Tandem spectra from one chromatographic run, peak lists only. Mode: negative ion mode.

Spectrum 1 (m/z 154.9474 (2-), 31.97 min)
(154.9474, 999)
(172.9579, 69)
(59.0132, 41)
(72.9926, 14)
(128.0355, 11)
(146.9120, 10)
(94.1632, 10)
(107.4483, 10)
(113.0607, 10)
(150.8570, 9)

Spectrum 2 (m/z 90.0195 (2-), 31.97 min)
(90.0195, 999)
(75.8490, 200)
(81.7195, 170)
(70.1920, 169)
(57.7371, 160)
(50.9228, 152)

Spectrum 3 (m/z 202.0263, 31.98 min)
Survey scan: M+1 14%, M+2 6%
(59.0133, 999)
(60.0166, 124)
(202.0275, 51)
(158.0369, 42)
(160.0157, 14)
(159.8944, 11)

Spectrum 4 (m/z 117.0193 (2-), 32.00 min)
(73.0291, 999)
(117.0194, 254)
(99.0087, 84)
(59.0133, 12)

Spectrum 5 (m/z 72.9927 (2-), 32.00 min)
(72.9927, 999)
(89.1231, 8)
(74.5463, 8)
(68.8241, 8)
(62.2268, 7)
(70.9984, 7)
(84.3207, 7)
(71.1653, 7)
(61.3031, 7)
(62.9140, 7)

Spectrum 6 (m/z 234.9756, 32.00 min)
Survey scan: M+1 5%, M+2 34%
(59.0133, 999)
(131.9727, 88)
(175.9625, 70)
(61.0176, 10)

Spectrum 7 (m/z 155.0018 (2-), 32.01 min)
(172.9578, 999)
(59.0132, 655)
(84.0452, 242)
(170.4771, 168)
(143.4109, 159)
(97.1945, 147)
(114.1271, 136)
(73.5236, 135)
(76.0483, 132)
(112.0027, 130)

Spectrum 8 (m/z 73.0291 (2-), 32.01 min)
(73.0291, 999)
(78.2572, 10)
(70.0638, 9)
(67.5428, 9)
(83.5139, 9)
(69.8557, 9)
(89.6893, 8)
(66.0557, 8)
(68.9612, 8)
(52.0511, 8)

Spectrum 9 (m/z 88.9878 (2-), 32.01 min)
(59.0132, 999)
(60.9925, 348)
(88.9878, 250)
(98.5412, 44)
(104.1951, 41)
(62.7492, 41)
(52.0585, 41)
(68.5203, 40)
(101.2245, 40)
(80.1529, 38)

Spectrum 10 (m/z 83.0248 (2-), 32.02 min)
(83.0248, 999)
(65.0140, 80)
(93.6303, 35)
(101.8140, 35)
(73.7294, 30)
(71.6877, 29)
(57.9954, 28)
(76.6475, 28)
(51.0730, 28)
(53.3009, 26)

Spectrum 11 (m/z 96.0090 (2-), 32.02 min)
(96.0090, 999)
(77.9693, 501)
(52.0185, 456)
(68.0136, 385)
(78.9586, 82)
(113.6553, 70)
(71.0881, 70)
(104.3319, 69)
(107.0451, 66)
(72.9312, 60)

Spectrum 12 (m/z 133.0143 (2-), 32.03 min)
(115.0037, 999)
(133.0143, 449)
(71.0134, 414)
(72.9927, 100)
(89.0242, 75)
(59.0132, 29)
(75.0084, 16)

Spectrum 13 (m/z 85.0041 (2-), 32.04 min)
(85.0041, 999)
(57.9928, 100)
(80.2466, 11)
(88.0722, 10)
(77.1202, 10)

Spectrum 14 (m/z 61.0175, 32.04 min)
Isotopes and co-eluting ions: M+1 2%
(61.0175, 999)
(60.9880, 69)
(60.9925, 31)

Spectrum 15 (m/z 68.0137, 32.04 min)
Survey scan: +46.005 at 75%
(68.0137, 999)
(50.0029, 579)
(65.9981, 25)

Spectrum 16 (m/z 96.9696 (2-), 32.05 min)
(78.9587, 999)
(96.9695, 221)

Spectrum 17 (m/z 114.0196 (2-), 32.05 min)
(96.0090, 999)
(72.9927, 236)
(52.0185, 155)
(114.0197, 132)
(72.0086, 45)
(91.7469, 22)
(70.6545, 21)
(100.4515, 21)
(109.7330, 21)
(81.7927, 20)

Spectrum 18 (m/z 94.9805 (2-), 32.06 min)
(76.9697, 999)
(94.9805, 578)
(67.0297, 10)
(68.0137, 10)

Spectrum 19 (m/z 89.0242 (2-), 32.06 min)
(59.0133, 999)
(89.0243, 946)
(60.9926, 532)
(82.6906, 48)
(79.8922, 44)
(78.2039, 43)
(55.1852, 41)
(51.2263, 41)
(61.9347, 39)
(50.5231, 38)

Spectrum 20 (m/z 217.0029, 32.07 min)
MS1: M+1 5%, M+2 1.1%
(59.0133, 999)
(174.9925, 443)
(217.0030, 78)
(156.9991, 14)
(132.9821, 12)

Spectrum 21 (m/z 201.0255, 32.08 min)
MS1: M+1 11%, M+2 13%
(59.0133, 999)
(157.0357, 73)
(201.0255, 58)
(159.0149, 38)

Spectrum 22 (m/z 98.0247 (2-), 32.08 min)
(98.0247, 999)
(62.8985, 6)
(77.7690, 6)
(93.3044, 6)
(77.2758, 5)
(106.1608, 5)
(61.6347, 5)
(86.8472, 5)
(74.7420, 5)
(67.4546, 5)

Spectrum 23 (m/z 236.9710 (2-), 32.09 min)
(194.9817, 999)
(59.0133, 641)
(176.9711, 201)
(133.9683, 72)
(78.9587, 62)
(177.9581, 54)
(134.9607, 31)
(152.9712, 27)

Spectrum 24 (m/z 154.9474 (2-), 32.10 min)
(154.9474, 999)
(172.9579, 74)
(59.0132, 46)
(72.9927, 21)
(84.9795, 10)
(79.7630, 10)
(118.0229, 10)
(142.9138, 10)
(81.6656, 10)
(101.2208, 10)

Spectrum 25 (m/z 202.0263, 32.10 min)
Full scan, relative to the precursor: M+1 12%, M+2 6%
(59.0133, 999)
(60.0167, 118)
(158.0361, 74)
(202.0273, 54)
(160.0165, 16)

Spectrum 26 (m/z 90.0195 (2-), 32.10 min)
(90.0195, 999)
(59.8212, 232)
(106.9089, 229)
(82.1648, 218)
(93.4551, 213)
(67.0088, 210)
(65.2525, 208)
(85.5922, 194)
(60.3537, 192)

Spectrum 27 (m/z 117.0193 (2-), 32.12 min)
(73.0291, 999)
(117.0193, 249)
(99.0087, 98)

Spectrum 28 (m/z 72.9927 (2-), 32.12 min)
(72.9927, 999)
(70.5994, 7)
(87.3329, 7)
(53.4383, 6)
(50.3119, 5)

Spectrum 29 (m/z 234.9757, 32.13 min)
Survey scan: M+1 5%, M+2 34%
(59.0133, 999)
(131.9727, 96)
(175.9626, 62)
(130.9648, 14)

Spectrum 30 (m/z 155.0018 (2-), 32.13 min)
(172.9582, 999)
(59.0132, 306)
(72.9926, 166)
(98.0247, 143)
(90.3655, 143)
(92.0096, 142)
(107.5454, 139)
(107.8139, 131)
(100.9752, 131)
(134.8221, 130)

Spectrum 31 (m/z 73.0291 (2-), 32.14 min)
(73.0291, 999)
(83.5981, 9)
(64.9863, 9)
(65.6853, 8)

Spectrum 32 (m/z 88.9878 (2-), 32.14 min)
(59.0132, 999)
(60.9926, 464)
(88.9878, 308)
(105.4913, 46)
(71.1464, 44)
(65.5956, 42)
(61.4867, 42)
(70.6565, 41)
(54.9721, 35)
(56.2705, 34)

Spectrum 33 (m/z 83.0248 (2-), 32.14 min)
(83.0248, 999)
(65.0140, 70)
(68.0011, 50)
(88.6322, 40)
(91.5209, 32)
(95.0656, 30)
(61.9223, 30)
(68.7352, 30)
(57.9592, 30)
(78.0919, 29)

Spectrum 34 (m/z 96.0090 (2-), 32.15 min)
(96.0090, 999)
(77.9693, 572)
(52.0186, 491)
(68.0137, 320)
(112.1397, 83)
(97.9992, 81)
(91.8148, 70)
(78.7146, 68)
(78.9585, 66)
(104.1160, 65)

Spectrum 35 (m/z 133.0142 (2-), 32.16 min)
(115.0037, 999)
(71.0134, 457)
(133.0142, 441)
(72.9927, 120)
(89.0242, 85)
(59.0133, 42)
(76.9697, 22)

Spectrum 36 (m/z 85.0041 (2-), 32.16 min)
(85.0041, 999)
(57.9929, 90)
(69.1374, 11)
(56.3503, 11)
(68.6242, 11)
(60.0175, 9)
(60.2704, 9)
(51.2185, 9)
(74.9167, 9)
(52.3284, 8)

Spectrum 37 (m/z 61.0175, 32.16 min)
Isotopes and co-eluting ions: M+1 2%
(61.0175, 999)
(60.9880, 72)
(60.9925, 32)

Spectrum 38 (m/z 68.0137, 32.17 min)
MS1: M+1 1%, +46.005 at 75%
(68.0137, 999)
(50.0029, 544)
(65.9980, 28)

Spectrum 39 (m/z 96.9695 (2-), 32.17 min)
(78.9587, 999)
(96.9696, 214)

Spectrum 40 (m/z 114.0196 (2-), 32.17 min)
(96.0090, 999)
(72.9927, 208)
(52.0185, 166)
(114.0196, 134)
(118.6006, 30)
(123.6577, 29)
(110.2494, 26)
(120.1417, 25)
(71.7787, 22)
(72.1674, 22)

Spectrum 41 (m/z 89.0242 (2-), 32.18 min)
(59.0132, 999)
(89.0243, 765)
(60.9926, 555)
(71.9694, 44)
(106.5014, 39)
(63.2143, 39)
(71.6877, 38)
(55.7309, 37)
(74.8006, 36)
(68.9518, 36)

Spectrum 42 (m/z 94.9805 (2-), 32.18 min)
(76.9697, 999)
(94.9805, 557)
(68.0136, 13)

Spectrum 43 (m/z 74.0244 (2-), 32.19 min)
(74.0243, 999)
(57.9928, 501)
(58.0054, 135)
(65.7424, 33)
(92.8645, 32)
(78.5248, 31)
(62.9660, 30)
(65.7406, 29)
(77.2815, 28)
(61.1419, 26)

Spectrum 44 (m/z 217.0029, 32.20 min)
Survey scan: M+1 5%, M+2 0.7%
(59.0133, 999)
(174.9925, 407)
(217.0030, 73)
(156.9993, 14)
(132.9818, 10)

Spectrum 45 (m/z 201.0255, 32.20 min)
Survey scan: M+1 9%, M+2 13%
(59.0133, 999)
(157.0357, 78)
(201.0256, 58)
(159.0149, 33)

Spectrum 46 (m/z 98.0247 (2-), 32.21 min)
(98.0247, 999)
(71.0136, 7)
(56.7372, 7)
(75.8622, 7)
(68.9129, 7)
(75.1208, 7)
(111.2186, 6)
(80.9811, 6)
(107.7543, 6)
(74.3334, 6)

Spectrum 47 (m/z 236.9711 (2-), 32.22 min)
(194.9817, 999)
(59.0133, 591)
(176.9711, 145)
(133.9683, 70)
(78.9587, 47)
(177.9580, 34)
(134.9606, 28)
(152.9713, 27)

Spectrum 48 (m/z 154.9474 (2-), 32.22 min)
(154.9474, 999)
(172.9578, 80)
(72.9927, 20)
(85.5291, 10)
(79.6669, 9)
(56.9602, 9)
(78.9587, 9)
(66.7640, 9)
(97.3449, 9)
(89.7921, 9)

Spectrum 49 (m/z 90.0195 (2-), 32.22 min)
(90.0195, 999)
(82.1690, 183)
(59.5646, 182)
(55.2300, 178)
(59.5796, 176)
(56.9697, 167)
(59.9711, 143)
(57.0806, 142)

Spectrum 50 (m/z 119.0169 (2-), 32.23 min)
(119.0170, 999)
(76.9697, 383)
(94.9805, 160)
(75.0084, 52)
(101.0065, 49)
(73.0291, 26)
(60.9745, 25)
(117.0015, 15)
(59.0132, 14)
(75.0335, 13)

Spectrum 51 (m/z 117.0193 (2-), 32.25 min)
(73.0291, 999)
(117.0194, 231)
(99.0087, 91)

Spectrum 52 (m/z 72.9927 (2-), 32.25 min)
(72.9927, 999)
(87.3845, 9)
(78.3175, 9)
(79.2805, 8)
(61.9385, 8)
(89.8115, 8)
(63.1194, 7)
(50.5730, 7)
(51.3137, 7)

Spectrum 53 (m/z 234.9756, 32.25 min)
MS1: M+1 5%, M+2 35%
(59.0133, 999)
(131.9727, 89)
(175.9626, 61)

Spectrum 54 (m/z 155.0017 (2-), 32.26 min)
(172.9580, 999)
(59.0133, 410)
(72.9927, 364)
(135.2874, 238)
(139.2294, 219)
(73.0352, 215)
(58.9957, 207)
(99.3920, 195)
(145.0289, 194)
(116.9157, 193)

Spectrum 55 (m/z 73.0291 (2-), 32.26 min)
(73.0291, 999)
(62.6760, 9)
(71.3896, 8)
(53.8436, 8)
(78.0442, 8)
(61.3704, 8)
(51.8443, 7)
(64.7446, 7)

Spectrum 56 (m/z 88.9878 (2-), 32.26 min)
(59.0133, 999)
(60.9926, 577)
(88.9879, 231)
(64.6908, 49)
(94.1037, 48)
(92.3161, 46)
(64.2234, 44)
(72.5479, 44)
(67.6985, 42)
(56.2827, 41)

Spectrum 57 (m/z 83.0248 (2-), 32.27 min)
(83.0248, 999)
(65.0140, 242)
(68.0012, 51)
(102.6321, 45)
(72.7067, 42)
(65.9978, 40)
(66.0942, 38)
(71.7128, 37)
(86.3014, 36)
(69.8338, 35)

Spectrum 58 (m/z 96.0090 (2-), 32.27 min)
(96.0090, 999)
(77.9692, 413)
(52.0185, 322)
(68.0137, 205)
(109.9525, 58)
(86.4607, 55)
(64.8230, 55)
(82.5350, 49)
(88.8458, 48)
(51.8773, 47)

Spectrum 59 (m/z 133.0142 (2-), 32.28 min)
(115.0037, 999)
(71.0134, 417)
(133.0143, 398)
(72.9927, 110)
(89.0243, 57)
(59.0133, 47)
(76.9697, 18)
(75.0084, 10)

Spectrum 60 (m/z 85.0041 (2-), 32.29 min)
(85.0041, 999)
(57.9929, 112)
(94.5479, 12)
(74.4415, 11)
(72.5008, 11)
(74.1930, 10)
(75.8468, 10)
(67.9260, 10)
(59.3152, 9)
(57.0894, 9)

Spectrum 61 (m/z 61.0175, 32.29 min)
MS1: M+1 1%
(61.0175, 999)
(60.9880, 74)
(60.9925, 33)

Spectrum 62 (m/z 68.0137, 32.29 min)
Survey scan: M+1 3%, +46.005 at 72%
(68.0137, 999)
(50.0029, 623)
(65.9980, 19)

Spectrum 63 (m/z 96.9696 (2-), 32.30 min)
(78.9587, 999)
(96.9696, 189)

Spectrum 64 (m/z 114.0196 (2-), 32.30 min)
(96.0090, 999)
(72.9927, 224)
(114.0197, 134)
(72.0087, 96)
(52.0186, 94)
(56.3166, 19)
(50.5560, 18)
(52.5754, 18)

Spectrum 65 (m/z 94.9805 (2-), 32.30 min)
(76.9697, 999)
(94.9805, 571)
(68.0136, 12)

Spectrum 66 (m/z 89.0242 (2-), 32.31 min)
(59.0133, 999)
(89.0242, 740)
(60.9925, 414)
(84.8281, 41)
(66.7467, 36)
(76.5556, 34)
(77.6005, 34)
(64.6594, 33)
(57.4600, 32)
(63.1715, 32)

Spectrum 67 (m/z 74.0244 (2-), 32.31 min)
(74.0244, 999)
(57.9929, 589)
(58.0054, 153)
(59.9848, 33)
(72.0715, 31)
(64.0874, 30)
(68.7693, 30)
(83.2894, 29)
(61.3917, 29)
(87.8137, 29)

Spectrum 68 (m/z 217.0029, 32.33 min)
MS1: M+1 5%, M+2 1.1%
(59.0133, 999)
(174.9926, 447)
(217.0031, 77)
(132.9819, 17)
(156.9995, 13)

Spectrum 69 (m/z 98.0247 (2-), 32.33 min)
(98.0247, 999)
(71.0135, 14)
(63.7690, 7)
(71.5465, 7)
(80.5741, 7)
(72.3264, 7)
(106.9620, 6)
(68.8096, 6)
(57.4926, 5)

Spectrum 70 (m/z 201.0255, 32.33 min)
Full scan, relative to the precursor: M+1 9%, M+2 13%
(59.0133, 999)
(157.0357, 85)
(201.0256, 66)
(159.0149, 36)

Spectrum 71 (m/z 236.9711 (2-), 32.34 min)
(194.9818, 999)
(59.0133, 657)
(176.9711, 144)
(133.9683, 51)
(177.9581, 41)
(78.9587, 36)
(152.9710, 16)

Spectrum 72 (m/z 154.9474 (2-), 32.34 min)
(154.9474, 999)
(172.9578, 73)
(72.9927, 13)
(144.7296, 11)
(75.5985, 11)
(118.8306, 10)
(109.8194, 10)
(107.6911, 9)
(52.7977, 9)
(80.9310, 9)

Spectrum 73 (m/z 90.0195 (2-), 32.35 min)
(90.0195, 999)
(97.9477, 253)
(77.1157, 214)
(79.4660, 214)
(104.5989, 210)
(65.8994, 198)
(71.7823, 192)
(65.7108, 191)
(60.7660, 185)
(65.3518, 185)

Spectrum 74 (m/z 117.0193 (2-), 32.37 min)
(73.0291, 999)
(117.0194, 246)
(99.0088, 98)
(59.0132, 12)

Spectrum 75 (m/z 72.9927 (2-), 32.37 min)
(72.9927, 999)
(67.4894, 9)
(88.5087, 7)
(88.1584, 7)
(58.3279, 7)
(57.5843, 6)

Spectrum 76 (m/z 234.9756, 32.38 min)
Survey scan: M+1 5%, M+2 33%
(59.0133, 999)
(131.9727, 97)
(175.9623, 67)
(87.9828, 17)

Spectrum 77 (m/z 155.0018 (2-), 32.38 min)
(172.9581, 999)
(72.9927, 585)
(84.0452, 265)
(59.0132, 243)
(78.9588, 184)
(153.3215, 151)
(158.1907, 143)
(82.5480, 141)
(118.7859, 136)
(118.3263, 135)

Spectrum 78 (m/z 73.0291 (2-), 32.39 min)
(73.0291, 999)
(87.7273, 9)
(76.8125, 9)
(84.6943, 9)
(58.0926, 9)
(89.1020, 8)
(78.4914, 8)
(87.2644, 8)
(56.0378, 7)

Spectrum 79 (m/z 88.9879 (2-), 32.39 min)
(59.0132, 999)
(60.9925, 398)
(88.9879, 346)
(97.6894, 38)
(72.2918, 37)
(74.3428, 36)
(91.5867, 35)
(108.4596, 35)
(57.1135, 33)
(57.4360, 32)

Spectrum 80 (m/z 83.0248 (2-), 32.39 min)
(83.0248, 999)
(65.0140, 146)
(72.2757, 39)
(96.9934, 38)
(60.3588, 35)
(62.5210, 35)
(56.4636, 34)
(65.0120, 32)
(51.4309, 31)
(75.8531, 31)

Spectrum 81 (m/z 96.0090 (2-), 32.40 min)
(96.0090, 999)
(77.9693, 608)
(52.0186, 453)
(68.0138, 122)
(78.9586, 79)
(50.0029, 61)
(104.5969, 61)
(83.3008, 60)
(66.9352, 60)
(108.2418, 60)

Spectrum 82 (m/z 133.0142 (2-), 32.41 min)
(115.0037, 999)
(133.0143, 442)
(71.0134, 434)
(72.9927, 103)
(89.0243, 77)
(59.0132, 45)
(76.9696, 18)

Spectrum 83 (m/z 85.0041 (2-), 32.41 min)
(85.0041, 999)
(57.9929, 100)
(103.5451, 13)
(89.5946, 12)
(55.0970, 11)
(78.3156, 11)
(82.1319, 11)
(77.5408, 10)
(54.0567, 9)

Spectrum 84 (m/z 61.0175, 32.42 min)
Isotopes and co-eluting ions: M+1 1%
(61.0175, 999)
(60.9880, 76)
(60.9925, 40)

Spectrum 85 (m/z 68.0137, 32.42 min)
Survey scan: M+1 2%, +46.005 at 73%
(68.0137, 999)
(50.0029, 602)
(65.9980, 26)

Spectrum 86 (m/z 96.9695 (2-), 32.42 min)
(78.9587, 999)
(96.9696, 213)

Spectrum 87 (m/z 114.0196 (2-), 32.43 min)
(96.0090, 999)
(72.9928, 189)
(52.0186, 159)
(114.0197, 116)
(72.0087, 25)
(91.6314, 24)
(130.4515, 23)
(103.4262, 23)
(87.9473, 20)
(80.0382, 20)

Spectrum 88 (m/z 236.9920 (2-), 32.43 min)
(194.9817, 999)
(59.0133, 601)
(176.9710, 111)
(133.9682, 50)
(78.9588, 47)
(177.9581, 41)
(152.9712, 24)
(236.9922, 23)
(134.9606, 14)

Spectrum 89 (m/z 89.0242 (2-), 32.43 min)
(59.0133, 999)
(89.0242, 586)
(60.9925, 435)
(83.9440, 48)
(68.9215, 45)
(57.2656, 43)
(82.2171, 41)
(90.5285, 41)
(63.0144, 38)
(96.5382, 38)

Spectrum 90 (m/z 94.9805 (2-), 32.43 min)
(76.9697, 999)
(94.9805, 610)

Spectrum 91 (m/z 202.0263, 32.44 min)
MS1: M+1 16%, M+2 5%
(59.0133, 999)
(60.0166, 134)
(158.0368, 51)
(202.0270, 21)

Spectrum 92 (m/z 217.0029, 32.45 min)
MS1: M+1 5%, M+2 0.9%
(59.0133, 999)
(174.9925, 413)
(217.0030, 77)
(156.9993, 15)
(132.9818, 11)

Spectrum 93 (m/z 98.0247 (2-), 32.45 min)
(98.0247, 999)
(107.2928, 7)
(59.8852, 6)
(60.5532, 6)
(79.2460, 6)
(88.7446, 6)
(55.3832, 5)
(52.9510, 5)

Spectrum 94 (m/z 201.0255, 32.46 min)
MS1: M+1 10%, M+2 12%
(59.0133, 999)
(157.0357, 78)
(201.0255, 60)
(159.0149, 37)

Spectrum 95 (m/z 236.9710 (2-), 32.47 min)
(194.9817, 999)
(59.0133, 660)
(176.9712, 156)
(133.9682, 63)
(78.9588, 48)
(177.9580, 46)
(152.9715, 29)

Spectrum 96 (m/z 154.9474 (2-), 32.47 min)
(154.9474, 999)
(172.9578, 68)
(72.9927, 22)
(59.0132, 13)
(93.7243, 10)
(103.9822, 10)
(57.6872, 10)
(113.0608, 10)
(153.4037, 10)
(142.5539, 9)

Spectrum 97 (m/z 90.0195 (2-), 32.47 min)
(90.0195, 999)
(105.6058, 249)
(50.5578, 235)
(104.6013, 222)
(86.0090, 208)
(59.4926, 196)
(55.8314, 195)
(87.4056, 191)
(52.2619, 167)

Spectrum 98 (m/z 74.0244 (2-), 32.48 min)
(74.0244, 999)
(57.9929, 506)
(58.0054, 85)
(62.6159, 32)
(68.5465, 30)
(69.1364, 28)
(88.7176, 28)
(50.0498, 28)
(59.7727, 27)

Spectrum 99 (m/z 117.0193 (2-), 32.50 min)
(73.0291, 999)
(117.0194, 262)
(99.0088, 103)

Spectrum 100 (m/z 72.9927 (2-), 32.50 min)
(72.9927, 999)
(85.0368, 8)
(62.8921, 8)
(79.8585, 8)
(78.1355, 8)
(68.2187, 8)
(81.6971, 8)
(70.5955, 8)
(62.1300, 7)
(77.4797, 7)

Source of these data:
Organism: Mus musculus
Acquired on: Thermo Exactive Plus Orbitrap
Method: HILIC, negative mode
Treatment: cystine starvation plus LPS
Time: 9 h
Genotype: wild type
Material: bone marrow-derived macrophages
This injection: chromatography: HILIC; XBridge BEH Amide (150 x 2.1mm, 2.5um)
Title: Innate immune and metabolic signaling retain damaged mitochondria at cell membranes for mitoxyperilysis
